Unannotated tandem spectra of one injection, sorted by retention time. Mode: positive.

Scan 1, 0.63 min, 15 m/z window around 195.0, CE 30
#mass/charge,Abund
194.9898,25
192.9608,7
185.0058,45
178.9456,28
168.9615,39
166.9951,32
157.0108,31
152.9665,58
150.9510,100
148.9557,6
136.9527,8
134.9560,79
132.9599,5
125.9612,5
125.0023,9
118.9427,10
118.9251,10
107.9508,7
105.9173,5
97.0079,5
90.9481,27
89.9402,14
79.0217,26
72.9377,17
71.9299,5
62.0192,13
61.0114,43
56.9429,5

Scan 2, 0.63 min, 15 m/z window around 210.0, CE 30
#mass/charge,Abund
157.0109,100
152.9666,4
150.9510,8
134.9560,5
62.0192,4
61.0114,22

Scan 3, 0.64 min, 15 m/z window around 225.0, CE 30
#mass/charge,Abund
224.9517,13
224.9274,84
219.0093,38
218.0175,8
196.9322,20
193.9705,16
192.9620,100
191.0238,12
183.0170,16
179.9539,14
171.0265,50
168.9613,20
167.0035,11
166.0073,11
165.0064,76
160.9514,31
159.0052,85
158.9534,54
158.0138,19
157.0107,97
155.0219,14
150.9509,29
137.0115,26
84.9601,12
72.9377,11
63.0071,13
62.0192,41
61.0114,73

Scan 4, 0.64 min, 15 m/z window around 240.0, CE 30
#mass/charge,Abund
236.8777,8
226.8932,100
224.9269,17
224.8979,13
215.9010,8
208.8826,26
198.9942,13
198.8981,4
197.8903,8
196.9315,4
193.9710,4
192.9617,8
186.9275,96
185.9639,8
185.0056,43
184.9322,7
180.9839,74
180.8880,12
171.9040,8
168.9170,18
166.9951,15
162.9734,18
157.0109,18
102.9706,10
84.9601,67
72.9377,6
62.0191,8
61.0113,11

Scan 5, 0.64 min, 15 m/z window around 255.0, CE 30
#mass/charge,Abund
198.9528,5
197.9581,6
196.9564,100
194.9611,7
178.9458,71
168.9614,19
152.9665,36
150.9509,58
136.9522,4
134.9559,51
90.9481,6
89.9403,9
79.0218,7
72.9377,6
61.0113,9

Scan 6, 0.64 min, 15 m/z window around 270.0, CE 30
#mass/charge,Abund
264.9121,15
264.8726,28
254.8879,32
236.8777,23
226.8933,100
224.9272,25
219.8755,16
218.8678,23
215.9012,17
213.9595,32
213.0009,16
210.9718,18
209.9647,27
208.8826,41
204.9644,15
197.8909,16
195.9484,62
194.9899,39
192.9616,20
180.8877,21
150.9509,17
90.9481,26
79.0217,37
72.9377,23
62.0191,63
61.0113,56
55.9351,18
51.9407,17

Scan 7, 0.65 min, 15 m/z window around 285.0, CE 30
#mass/charge,Abund
284.9300,77
274.9090,7
262.9778,20
254.9187,11
242.9380,5
240.9409,5
227.9754,8
226.8933,10
225.9291,5
224.9269,100
223.9801,5
222.9313,6
218.8681,5
209.9642,19
206.9163,5
202.9741,9
196.9550,6
196.9321,16
192.9611,5
183.9485,7
180.9613,6
178.9457,5
165.9382,8
150.9510,11
90.9480,5
72.9377,5
62.0191,14
61.0113,33

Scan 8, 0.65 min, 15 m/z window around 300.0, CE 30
#mass/charge,Abund
294.9909,20
284.9295,42
254.8885,22
253.9733,18
252.9645,12
237.9595,82
234.9879,66
226.8934,27
225.8853,55
224.9272,68
223.9433,37
218.8679,17
213.8856,34
208.8833,12
196.9561,30
196.9321,14
193.9705,43
192.9619,100
178.9457,16
174.9846,13
168.9614,20
152.9664,13
150.9510,46
134.9560,15
79.0217,39
62.0192,64
61.0114,70
55.9351,12

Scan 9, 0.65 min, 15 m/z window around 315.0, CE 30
#mass/charge,Abund
308.8082,20
284.9309,42
280.8876,33
266.9118,32
262.8759,26
258.9005,36
254.8886,28
252.9221,37
248.8998,29
226.8932,46
225.8851,41
224.9273,99
224.8983,29
213.8854,20
208.8826,21
196.9564,100
194.9606,18
192.9103,26
178.9458,80
168.9612,40
152.9665,47
150.9510,76
134.9560,49
84.9602,36
79.0218,57
62.0192,60
61.0114,63
51.9407,20

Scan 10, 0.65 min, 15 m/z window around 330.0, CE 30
#mass/charge,Abund
324.8774,12
314.8664,16
296.8572,8
286.8735,6
283.8851,7
282.8828,86
265.8748,8
264.8724,90
254.8879,34
236.8773,18
226.8932,77
225.8837,9
224.8977,6
208.8828,31
196.9562,94
180.8881,8
178.9458,81
168.9614,40
152.9664,47
150.9509,100
136.9524,7
134.9560,75
90.9480,13
89.9403,14
79.0218,24
72.9377,14
62.0191,11
61.0113,31

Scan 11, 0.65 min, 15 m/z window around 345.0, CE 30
#mass/charge,Abund
342.8860,25
330.9111,29
330.3264,28
329.3231,71
324.8766,31
312.9010,23
302.9057,23
282.8834,60
281.9121,28
264.8728,39
254.8878,23
226.8933,61
208.8829,25
196.9563,100
178.9463,37
168.9612,36
152.9662,56
150.9508,70
134.9559,45
93.0370,58
91.0578,61
79.0216,73
77.0424,62
75.0267,25
62.0192,73
61.0113,83
55.9351,23
51.9407,31

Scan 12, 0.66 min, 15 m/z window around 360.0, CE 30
#mass/charge,Abund
352.8470,41
336.8028,73
324.8776,25
314.8670,36
308.8079,35
302.9034,92
288.9578,48
287.8322,38
284.8942,30
282.8839,26
274.9090,95
264.8738,28
262.9778,57
254.8882,29
236.8784,24
226.8934,74
224.9272,26
215.9014,26
196.9560,66
178.9458,44
168.9609,34
152.9667,32
150.9509,61
134.9563,29
79.0217,100
62.0191,95
61.0114,96
51.9408,29

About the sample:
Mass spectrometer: Thermo Q Exactive Orbitrap
Run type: standard
Method: positive ion mode, C18 reversed phase
Material: small molecule standard mixes
Sample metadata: pulldowngroup: standards; chromatography: Reversed phase; Thermo Hypersil GOLD aQ C18 (100 x 2.1mm,1.9um); sample source: standards (STD)
Project: The native small molecule interaction landscape of transcription factors and essential enzymes in E. coli
